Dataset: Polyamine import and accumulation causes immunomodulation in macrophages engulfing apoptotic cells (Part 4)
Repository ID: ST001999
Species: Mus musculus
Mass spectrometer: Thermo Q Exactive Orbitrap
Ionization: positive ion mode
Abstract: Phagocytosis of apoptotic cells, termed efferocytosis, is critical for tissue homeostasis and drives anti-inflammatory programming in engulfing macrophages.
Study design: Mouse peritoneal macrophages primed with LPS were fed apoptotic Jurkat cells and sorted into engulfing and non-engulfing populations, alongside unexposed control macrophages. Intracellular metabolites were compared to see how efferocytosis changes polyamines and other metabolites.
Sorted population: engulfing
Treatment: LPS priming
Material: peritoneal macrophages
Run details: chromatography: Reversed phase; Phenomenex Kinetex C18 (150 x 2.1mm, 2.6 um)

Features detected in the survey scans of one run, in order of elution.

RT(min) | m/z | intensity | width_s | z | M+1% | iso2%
3.82 | 224.987 | 9.9e5 | 7 | - | - | -
3.82 | 154.984 | 8.9e5 | 4 | - | - | -
3.82 | 170.961 | 7.8e5 | 2 | - | - | -
3.82 | 127.544 | 5.9e5 | 7 | - | - | -
3.82 | 72.938 | 5.0e5 | 2 | - | - | -
3.82 | 67.996 | 4.9e5 | 1 | - | - | -
3.82 | 138.495 | 4.8e5 | 1 | - | - | -
3.82 | 399.762 | 4.8e5 | 2 | - | - | -
3.82 | 173.960 | 4.3e5 | 2 | - | - | -
3.82 | 311.969 | 4.2e5 | 3 | - | - | -
3.82 | 131.031 | 4.0e5 | 3 | - | - | -
3.82 | 219.499 | 3.8e5 | 3 | - | - | -
3.82 | 192.976 | 3.7e5 | 7 | - | - | -
3.82 | 69.496 | 3.2e5 | 2 | - | - | -
3.83 | 486.959 | 1.4e6 | 3 | - | - | -
3.83 | 99.013 | 1.1e6 | 3 | - | - | -
3.83 | 115.016 | 7.9e5 | 4 | - | - | -
3.84 | 119.523 | 5.8e5 | 4 | - | - | -
3.84 | 188.511 | 4.1e5 | 3 | - | - | -
3.84 | 212.985 | 3.5e5 | 12 | - | - | -
3.84 | 249.913 | 2.9e5 | 6 | - | - | -
3.84 | 102.510 | 5.4e5 | 3 | - | - | -
3.85 | 347.012 | 9.4e5 | 5 | - | - | -
3.85 | 87.510 | 4.8e5 | 2 | - | - | -
3.85 | 166.986 | 2.0e5 | 3 | - | - | -
3.85 | 107.031 | 4.9e5 | 8 | - | - | -
3.85 | 112.023 | 4.0e5 | 2 | - | - | -
3.86 | 325.936 | 5.2e5 | 8 | - | - | -
3.86 | 194.975 | 2.4e5 | 8 | - | - | -
3.86 | 326.936 | 2.1e5 | 7 | - | - | -
3.86 | 104.532 | 1.8e5 | 2 | - | - | -
3.87 | 280.915 | 1.2e6 | 10 | - | - | -
3.87 | 241.883 | 7.5e5 | 10 | - | - | -
3.87 | 307.964 | 5.2e5 | 5 | - | - | -
3.87 | 344.013 | 4.5e5 | 6 | - | - | -
3.87 | 140.011 | 4.4e5 | 7 | - | - | -
3.87 | 279.969 | 4.2e5 | 5 | - | - | -
3.87 | 367.990 | 3.5e5 | 4 | - | - | -
3.87 | 286.905 | 3.2e5 | 5 | - | - | -
3.87 | 127.972 | 1.5e5 | 2 | - | - | -
